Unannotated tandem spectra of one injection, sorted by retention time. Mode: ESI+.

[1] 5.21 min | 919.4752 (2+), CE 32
129.102[90]
142.123[27]
147.113[19]
157.097[23]
185.092[18]
187.144[74]
197.129[87]
215.139[71]
216.099[38]
225.097[20]
226.121[20]
240.089[17]
241.081[20]
258.107[23]
261.156[45]
295.140[30]
310.213[34]
313.150[28]
332.194[45]
442.186[23]
460.292[21]
675.378[27]
746.869[22]
747.355[36]
755.870[207]
756.360[127]
756.850[34]
812.427[57]
812.911[19]
836.361[17]
910.475[37]
910.972[53]
911.466[29]
919.482[1000]
1510.723[53]
1511.720[33]

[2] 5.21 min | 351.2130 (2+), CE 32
55.055[60]
72.081[1000]
73.085[29]
84.045[195]
84.081[147]
86.096[335]
102.055[75]
129.067[59]
129.102[423]
130.086[122]
141.067[47]
147.113[217]
157.099[30]
171.150[140]
185.167[31]
197.129[499]
198.130[52]
199.145[60]
209.092[121]
214.121[47]
215.139[281]
225.124[100]
226.119[195]
230.150[201]
230.652[40]
243.139[74]
244.129[175]
261.156[603]
262.160[60]
296.198[84]
324.193[120]
325.194[42]
360.225[463]
361.225[55]
459.292[258]
460.298[50]

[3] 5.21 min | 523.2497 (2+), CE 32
74.060[102]
86.097[153]
87.055[200]
88.039[132]
102.055[178]
120.066[486]
130.050[92]
171.076[188]
183.149[236]
189.087[520]
199.072[83]
207.098[674]
216.098[171]
226.083[114]
244.093[165]
315.135[156]
355.150[243]
363.662[368]
364.162[85]
397.694[166]
406.207[925]
406.707[324]
420.203[95]
455.216[95]
463.719[182]
505.239[113]
515.221[247]
568.329[86]
601.274[149]
612.236[185]
629.264[1000]
630.270[227]
802.410[92]
811.408[167]
839.403[403]
840.405[142]

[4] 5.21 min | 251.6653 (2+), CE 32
69.070[98]
84.081[136]
86.096[1000]
87.101[37]
101.107[12]
102.055[12]
129.102[634]
130.106[32]
132.103[11]
138.053[35]
139.087[16]
147.113[26]
154.084[27]
188.970[16]
195.112[18]
206.979[24]
215.138[15]
218.980[15]
222.124[70]
223.113[12]
236.992[20]
240.134[333]
241.137[34]
243.169[14]
251.665[49]
258.145[60]
260.197[67]
276.154[18]
353.216[12]
371.229[135]
372.232[23]
389.240[135]
390.241[19]

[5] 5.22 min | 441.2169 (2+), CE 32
70.065[374]
72.081[30]
84.044[99]
84.081[277]
86.097[43]
110.072[235]
120.081[279]
129.102[380]
166.061[75]
183.119[27]
186.089[65]
187.106[35]
195.086[69]
201.125[36]
204.137[103]
207.123[126]
231.113[282]
235.118[153]
240.136[51]
263.641[53]
266.137[87]
303.160[59]
303.656[55]
312.168[224]
315.167[32]
372.184[38]
389.214[120]
395.185[37]
432.702[87]
433.209[49]
441.217[1000]
465.237[46]
493.217[80]
526.278[37]
567.276[35]
678.295[55]

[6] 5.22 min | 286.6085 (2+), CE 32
70.029[220]
86.096[119]
93.232[100]
110.072[457]
111.578[105]
129.642[84]
130.065[1000]
137.108[104]
146.060[119]
147.949[87]
156.077[345]
159.091[296]
164.081[225]
170.059[182]
188.071[463]
206.092[250]
208.072[162]
225.097[253]
246.088[113]
253.092[144]
254.602[206]
255.094[475]
255.593[143]
263.606[310]
264.106[100]
270.639[98]
286.610[125]
368.122[142]

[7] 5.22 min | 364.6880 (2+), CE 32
70.065[1000]
84.081[225]
85.714[187]
87.055[380]
110.072[204]
112.113[302]
129.104[266]
129.139[303]
215.602[277]
302.813[200]
312.672[364]
313.186[451]
335.682[421]
336.186[415]
336.927[243]
341.682[258]
464.876[184]

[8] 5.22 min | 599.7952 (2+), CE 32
84.045[211]
84.081[281]
86.096[248]
101.071[43]
102.055[80]
110.071[627]
129.068[125]
129.102[377]
130.051[110]
130.086[64]
136.075[55]
147.077[140]
147.113[63]
156.076[35]
161.092[36]
173.129[48]
209.096[62]
212.102[37]
221.103[50]
226.118[62]
240.098[60]
241.086[45]
249.099[49]
258.109[38]
261.157[42]
267.107[36]
348.177[44]
527.252[44]
582.268[71]
590.789[357]
591.288[243]
591.787[39]
596.699[49]
599.793[1000]
675.370[43]
695.349[73]

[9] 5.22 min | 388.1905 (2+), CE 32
70.065[493]
72.081[689]
72.223[176]
84.045[264]
84.081[376]
86.097[262]
87.056[247]
101.070[205]
110.071[1000]
129.103[410]
156.078[258]
186.124[279]
218.147[183]
356.766[195]
366.197[301]
417.696[292]
476.236[204]
583.555[188]

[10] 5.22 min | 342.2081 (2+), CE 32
67.883[88]
70.065[234]
72.081[1000]
84.044[131]
84.081[334]
86.096[341]
110.072[141]
129.102[442]
147.113[251]
171.149[160]
172.549[85]
183.712[88]
197.128[371]
226.117[151]
230.150[131]
261.155[589]
302.786[115]
360.226[279]
397.180[110]
459.291[133]

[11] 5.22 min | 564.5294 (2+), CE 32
83.061[64]
84.044[310]
84.081[479]
86.096[507]
87.055[112]
101.071[126]
102.055[99]
110.072[1000]
112.112[106]
112.884[65]
128.223[58]
129.067[73]
129.102[487]
129.138[61]
130.049[102]
130.197[59]
136.077[83]
140.072[90]
147.077[128]
153.577[59]
156.077[114]
185.093[84]
186.088[161]
195.085[84]
201.125[388]
204.099[73]
215.592[61]
280.659[60]
338.703[59]
504.234[64]
526.265[75]
549.277[80]
560.278[71]
581.276[93]

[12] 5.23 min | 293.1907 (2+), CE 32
51.941[257]
84.044[333]
102.092[615]
123.118[563]
150.704[283]
193.140[542]
202.109[1000]
247.107[419]
248.901[508]
302.785[361]

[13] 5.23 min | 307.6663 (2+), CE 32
70.066[1000]
84.081[791]
91.838[624]
110.071[799]
196.849[722]
218.873[809]

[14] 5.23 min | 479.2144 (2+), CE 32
69.070[67]
70.065[309]
72.081[108]
74.060[153]
84.044[307]
84.081[360]
86.097[788]
88.039[81]
93.045[57]
101.071[95]
102.057[48]
105.066[60]
110.071[1000]
111.075[72]
112.112[135]
113.106[40]
116.072[48]
120.082[53]
128.167[46]
129.102[324]
129.139[135]
130.050[105]
136.077[158]
147.077[110]
166.061[52]
187.145[107]
197.130[53]
201.125[113]
253.092[134]
299.301[53]
350.236[68]
404.275[102]
468.748[124]
471.226[55]
698.853[67]
705.355[59]

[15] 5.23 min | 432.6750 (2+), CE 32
60.624[46]
69.699[41]
84.045[52]
84.081[283]
86.096[415]
87.056[232]
88.039[59]
110.071[204]
124.039[86]
129.102[100]
145.062[93]
147.114[47]
155.118[87]
158.091[57]
162.921[39]
170.044[279]
183.113[155]
186.087[101]
187.071[441]
201.124[1000]
202.129[50]
204.098[841]
205.102[46]
228.139[65]
229.119[344]
231.579[69]
238.744[42]
256.038[42]
343.161[168]
344.143[209]
387.197[49]
415.186[109]
423.682[81]
424.179[66]

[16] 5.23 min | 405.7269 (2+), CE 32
70.029[28]
84.081[77]
86.096[352]
87.055[65]
88.039[134]
110.071[521]
129.102[73]
130.087[46]
138.091[29]
141.102[85]
147.113[81]
156.077[89]
156.103[63]
158.092[50]
183.113[81]
184.096[32]
186.087[47]
201.123[1000]
202.126[63]
229.118[122]
251.150[53]
266.162[96]
284.171[149]
291.672[26]
299.172[28]
322.188[27]
343.162[30]
348.214[65]
396.720[25]
397.241[52]
405.727[426]
436.231[35]
468.295[72]
565.308[43]
582.336[174]
583.336[44]

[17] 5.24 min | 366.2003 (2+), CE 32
58.066[58]
60.045[89]
68.050[66]
70.029[86]
70.066[107]
72.081[56]
84.044[176]
84.081[524]
86.060[68]
86.096[593]
87.055[146]
102.055[54]
110.074[56]
129.102[1000]
131.082[655]
132.102[246]
138.055[75]
155.082[61]
168.065[55]
181.062[100]
203.103[51]
214.119[176]
240.137[147]
242.113[431]
251.151[54]
260.195[203]
309.663[59]
325.153[67]
339.681[49]
343.160[55]
348.684[131]
349.182[72]
357.197[110]
357.689[225]
366.202[500]
490.287[194]

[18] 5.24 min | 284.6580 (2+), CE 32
69.070[13]
84.081[22]
86.096[1000]
87.100[37]
95.060[12]
104.891[11]
110.071[450]
111.074[17]
120.189[11]
129.102[29]
142.123[19]
147.113[13]
152.032[46]
153.034[24]
154.084[26]
155.088[25]
156.077[773]
157.079[42]
159.076[41]
166.062[10]
187.072[17]
215.868[11]
229.118[14]
266.109[15]
266.161[43]
269.160[68]
284.657[28]
287.009[16]
302.061[13]
302.783[15]
340.198[34]
409.216[12]
437.214[16]
438.202[19]
455.225[263]
456.226[51]

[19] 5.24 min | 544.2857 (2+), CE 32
84.044[107]
84.081[283]
86.097[143]
101.071[37]
102.055[47]
110.072[140]
110.097[133]
129.102[576]
130.050[121]
137.107[48]
147.077[162]
155.118[485]
185.164[71]
186.124[196]
213.160[40]
217.082[48]
234.108[127]
266.150[125]
267.134[168]
284.160[175]
297.154[40]
315.167[34]
362.202[32]
379.236[67]
397.243[146]
398.247[35]
419.225[88]
457.769[37]
496.308[33]
513.288[205]
513.785[99]
522.291[1000]
522.791[401]
548.267[73]
647.338[111]
760.424[95]

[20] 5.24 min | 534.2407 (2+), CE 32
84.045[23]
84.081[26]
86.097[29]
87.055[19]
88.039[12]
102.055[15]
110.071[51]
112.087[14]
120.081[12]
129.103[30]
136.076[12]
183.149[17]
216.100[11]
229.081[13]
244.095[13]
266.074[20]
309.120[13]
381.101[39]
412.697[15]
417.198[15]
439.216[13]
474.715[14]
475.207[22]
483.716[124]
484.218[52]
503.239[31]
503.741[13]
512.225[10]
515.222[12]
525.243[23]
525.730[49]
526.229[24]
534.240[1000]
634.228[20]
687.372[18]
1045.471[11]

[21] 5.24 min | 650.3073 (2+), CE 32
110.071[206]
129.102[29]
130.065[24]
141.102[38]
156.102[46]
175.119[34]
183.113[22]
201.124[327]
202.127[24]
229.119[42]
253.093[71]
276.167[19]
286.187[19]
350.110[18]
404.262[20]
421.717[68]
422.219[23]
462.246[55]
472.205[18]
536.253[50]
536.753[24]
577.267[50]
586.260[69]
586.760[32]
590.342[76]
592.795[36]
593.297[23]
641.302[73]
641.799[83]
642.296[26]
650.309[1000]
705.370[53]
710.278[25]
714.333[21]
842.428[49]
1071.497[21]

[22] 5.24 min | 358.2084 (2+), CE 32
70.065[91]
72.081[583]
87.056[90]
88.039[177]
102.055[43]
110.072[80]
115.087[36]
116.070[62]
127.086[156]
141.102[198]
142.099[62]
152.071[42]
158.093[122]
169.097[209]
175.119[295]
183.113[50]
186.124[1000]
187.126[57]
201.123[105]
214.119[223]
229.120[95]
251.139[67]
254.150[39]
257.160[81]
274.187[431]
275.188[39]
279.133[36]
306.180[39]
320.171[37]
341.182[159]
341.683[54]
385.220[74]
403.229[224]
502.299[597]
503.308[108]
611.345[62]

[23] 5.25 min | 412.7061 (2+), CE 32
69.337[63]
70.065[439]
84.045[166]
84.081[399]
86.096[169]
91.053[70]
110.072[432]
111.744[66]
120.081[288]
129.103[440]
130.085[125]
147.113[153]
186.089[144]
189.013[76]
207.123[116]
231.114[263]
235.118[142]
239.600[78]
274.649[96]
283.654[359]
301.142[256]
302.763[82]
332.189[188]
412.708[1000]
566.300[82]
716.247[89]

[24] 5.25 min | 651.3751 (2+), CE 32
110.071[644]
111.075[72]
115.087[54]
129.102[211]
130.065[66]
141.102[119]
156.102[147]
175.119[100]
183.113[58]
201.123[1000]
202.126[224]
229.118[131]
253.093[197]
254.095[57]
276.167[56]
421.718[79]
422.220[180]
462.244[136]
463.251[87]
536.752[164]
577.269[68]
577.755[84]
578.264[104]
586.763[226]
587.258[76]
590.342[146]
591.344[148]
593.296[137]
641.804[242]
642.300[269]
642.798[81]
705.370[90]
706.371[115]
842.426[65]
843.431[123]
1072.498[66]

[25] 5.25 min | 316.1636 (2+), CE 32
60.081[224]
70.065[106]
78.873[97]
81.838[96]
84.081[217]
85.028[1000]
86.095[121]
86.457[96]
109.064[116]
110.072[168]
112.112[127]
120.080[914]
123.694[96]
137.060[539]
152.057[328]
156.076[161]
163.024[100]
203.115[163]
211.096[617]
218.808[107]
257.102[377]
297.673[148]
298.174[117]
302.060[156]
306.677[124]

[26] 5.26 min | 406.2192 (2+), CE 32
70.029[30]
84.080[64]
86.096[356]
87.056[62]
88.039[136]
110.071[499]
129.103[67]
130.087[50]
138.091[49]
141.103[86]
147.113[88]
156.076[79]
156.103[69]
158.093[51]
183.113[83]
184.097[23]
186.088[58]
201.123[1000]
202.127[101]
223.156[24]
229.119[148]
251.150[39]
266.161[93]
284.172[162]
285.174[24]
322.187[30]
343.159[29]
348.211[60]
348.713[27]
396.718[34]
397.234[42]
436.232[37]
468.295[52]
565.310[49]
582.335[182]
583.330[52]

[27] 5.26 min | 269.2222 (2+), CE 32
54.166[59]
58.066[240]
67.776[63]
71.808[59]
72.922[62]
73.719[60]
81.070[179]
84.081[362]
84.855[66]
98.096[114]
99.081[147]
112.112[465]
128.113[142]
129.139[122]
171.373[73]
202.667[75]
242.697[70]
251.704[260]
260.214[229]
260.709[673]
261.213[235]
269.221[1000]
302.780[69]
409.309[133]

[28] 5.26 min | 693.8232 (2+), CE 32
110.072[840]
120.081[144]
129.102[761]
157.098[131]
186.088[140]
201.124[253]
235.119[154]
240.135[180]
319.140[222]
420.242[132]
581.277[309]
581.605[270]
581.936[117]
669.323[152]
669.576[220]
669.830[173]
672.325[131]
672.576[142]
672.831[125]
675.576[133]
679.826[253]
680.081[319]
680.332[276]
680.581[158]
684.328[120]
684.581[192]
684.831[185]
688.832[259]
689.086[393]
689.339[251]
689.586[155]
693.826[1000]
867.469[122]
871.410[401]
871.907[367]
872.393[161]

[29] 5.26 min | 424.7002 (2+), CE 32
72.081[139]
84.044[170]
84.081[452]
86.096[327]
89.375[74]
100.936[78]
110.072[474]
129.103[284]
136.899[77]
156.075[107]
160.795[83]
172.409[75]
223.596[96]
245.111[91]
280.135[93]
301.635[86]
302.821[120]
303.143[160]
343.134[90]
358.182[188]
358.676[242]
360.654[364]
367.184[312]
415.692[489]
416.188[429]
424.700[1000]
489.254[81]

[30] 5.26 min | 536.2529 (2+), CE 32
83.061[70]
84.044[500]
84.081[280]
86.096[697]
101.071[173]
102.055[196]
110.071[1000]
129.102[342]
130.049[160]
136.075[170]
140.069[92]
147.076[179]
185.165[268]
195.081[74]
203.101[63]
213.160[73]
225.095[93]
226.121[58]
231.096[70]
253.092[84]
421.717[169]
422.218[76]
462.242[64]
472.202[65]
515.264[65]
526.268[89]
527.251[72]
527.739[103]
536.253[618]
553.778[62]
575.534[66]
575.774[58]
590.332[71]
600.299[65]
705.366[74]
767.037[64]

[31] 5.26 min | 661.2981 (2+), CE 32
101.071[96]
110.072[482]
129.102[357]
145.097[157]
157.097[85]
185.092[88]
186.088[100]
235.120[100]
238.119[171]
240.134[79]
319.138[151]
428.238[209]
428.739[85]
433.727[76]
442.237[89]
585.295[81]
586.607[331]
586.937[340]
587.269[170]
597.254[214]
597.745[94]
652.290[112]
656.312[94]
656.565[118]
656.820[106]
661.302[1000]
770.379[104]
787.351[96]
796.050[84]
830.887[122]
831.379[117]
879.401[419]
879.898[316]
880.393[194]
883.454[149]
1067.514[90]

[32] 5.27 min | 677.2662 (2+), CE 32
101.071[150]
110.071[900]
120.081[121]
129.103[1000]
130.065[177]
136.076[163]
175.121[126]
185.164[148]
201.124[134]
240.133[232]
319.139[124]
420.240[171]
546.319[102]
613.234[100]
624.749[103]
631.272[93]
632.749[193]
633.248[139]
645.751[106]
646.244[208]
646.755[176]
649.167[168]
654.756[372]
655.258[508]
655.751[213]
665.287[281]
665.551[210]
665.788[130]
667.766[150]
668.257[263]
668.765[189]
670.046[97]
670.281[111]
672.291[143]
672.534[109]
895.393[104]

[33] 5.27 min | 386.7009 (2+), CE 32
70.065[84]
82.065[29]
84.044[86]
84.081[34]
86.096[59]
102.055[24]
110.059[42]
110.073[40]
112.087[66]
113.071[21]
115.086[23]
128.071[87]
129.102[40]
166.114[55]
175.119[56]
222.657[89]
223.155[26]
230.637[84]
257.116[35]
286.643[36]
287.178[102]
299.658[35]
302.789[21]
308.164[376]
308.664[78]
334.686[22]
335.185[24]
343.188[47]
343.687[27]
356.190[45]
364.598[26]
364.706[1000]
364.813[27]
365.208[296]
386.706[33]
427.282[27]

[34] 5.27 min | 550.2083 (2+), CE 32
83.060[87]
84.045[516]
84.081[421]
86.097[570]
87.055[77]
101.071[239]
102.055[96]
110.071[1000]
111.074[81]
117.066[85]
120.081[198]
129.067[67]
129.103[516]
129.138[67]
130.050[87]
136.076[152]
144.065[64]
145.061[75]
147.078[112]
166.062[73]
183.147[116]
185.166[125]
201.124[183]
216.100[81]
222.126[68]
235.119[91]
240.136[97]
433.173[71]
526.753[79]
528.211[75]
528.718[106]
530.223[77]
532.239[82]
550.205[275]
578.263[63]
1048.332[71]

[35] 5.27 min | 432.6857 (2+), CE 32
60.045[82]
61.638[66]
70.065[659]
84.044[228]
84.081[464]
86.097[449]
87.055[216]
88.039[98]
97.430[74]
101.071[78]
110.072[356]
120.081[279]
124.040[94]
129.102[228]
141.103[85]
145.061[99]
166.060[76]
170.046[220]
183.113[94]
186.088[82]
187.071[235]
201.124[1000]
204.098[559]
211.508[73]
229.117[373]
344.146[196]
415.178[82]
432.692[235]

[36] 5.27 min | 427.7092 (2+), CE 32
60.045[206]
70.065[497]
84.045[308]
84.081[737]
86.096[578]
86.117[158]
88.040[266]
108.692[170]
110.072[1000]
129.102[755]
141.103[197]
155.118[178]
183.115[260]
201.124[500]
349.124[194]
427.711[301]

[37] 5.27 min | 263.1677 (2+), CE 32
84.044[258]
85.048[84]
86.049[64]
86.060[24]
86.096[1000]
87.100[320]
88.104[94]
90.067[15]
116.071[19]
130.050[109]
131.053[68]
132.054[137]
132.102[766]
133.105[467]
134.107[660]
142.050[35]
144.056[26]
169.085[19]
171.090[20]
198.112[85]
199.116[60]
200.118[266]
200.157[29]
245.150[33]
246.123[386]
246.181[23]
302.765[22]

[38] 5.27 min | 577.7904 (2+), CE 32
84.044[313]
84.081[273]
86.097[569]
101.071[159]
110.071[1000]
129.067[105]
129.102[315]
133.061[237]
136.076[423]
142.124[75]
147.077[74]
157.097[69]
164.118[63]
165.055[64]
182.083[75]
187.145[174]
201.124[97]
209.141[109]
237.129[129]
244.093[199]
301.131[109]
420.236[66]
481.232[66]
572.765[86]
573.020[65]
573.261[62]
584.595[194]
584.930[171]
585.261[90]
643.621[141]
697.979[70]
698.311[82]
721.321[68]
721.831[102]
876.392[122]
876.883[90]

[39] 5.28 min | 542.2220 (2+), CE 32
83.060[62]
84.045[778]
84.081[400]
86.097[547]
88.040[64]
101.071[227]
102.055[133]
110.071[1000]
111.075[74]
120.081[137]
129.067[71]
129.102[544]
130.050[348]
136.075[129]
147.077[244]
185.165[74]
201.124[674]
202.126[85]
229.118[123]
240.137[77]
241.081[109]
249.099[61]
251.153[66]
344.149[66]
533.232[69]
624.316[58]
630.336[88]
630.673[75]
633.991[81]
634.320[96]
636.020[66]
636.347[60]
640.000[60]
667.024[65]
673.017[92]
673.350[103]

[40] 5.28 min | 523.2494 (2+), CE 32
84.045[487]
84.081[592]
86.097[325]
101.071[241]
105.066[112]
110.071[1000]
120.081[722]
129.070[109]
129.102[956]
136.076[149]
145.061[95]
156.076[109]
157.098[130]
166.061[111]
185.093[118]
186.088[183]
195.121[95]
207.126[99]
216.098[122]
235.119[247]
240.135[218]
319.140[204]
387.194[107]
420.240[209]
420.743[110]
434.240[120]
477.730[234]
478.231[123]
517.256[105]
526.259[298]
526.761[168]
581.276[122]
581.605[118]
599.791[160]
655.314[110]
867.463[93]

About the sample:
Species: Homo sapiens
Mass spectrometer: Thermo Q Exactive HF-X Orbitrap
Study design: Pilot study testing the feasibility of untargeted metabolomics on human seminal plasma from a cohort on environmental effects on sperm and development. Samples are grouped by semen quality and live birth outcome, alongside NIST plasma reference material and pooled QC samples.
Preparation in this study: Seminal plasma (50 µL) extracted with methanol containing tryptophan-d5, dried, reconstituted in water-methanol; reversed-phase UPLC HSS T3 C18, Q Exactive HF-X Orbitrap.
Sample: birth outcome: Not-live birth; material: seminal plasma; clinical group: normal semen quality
Study: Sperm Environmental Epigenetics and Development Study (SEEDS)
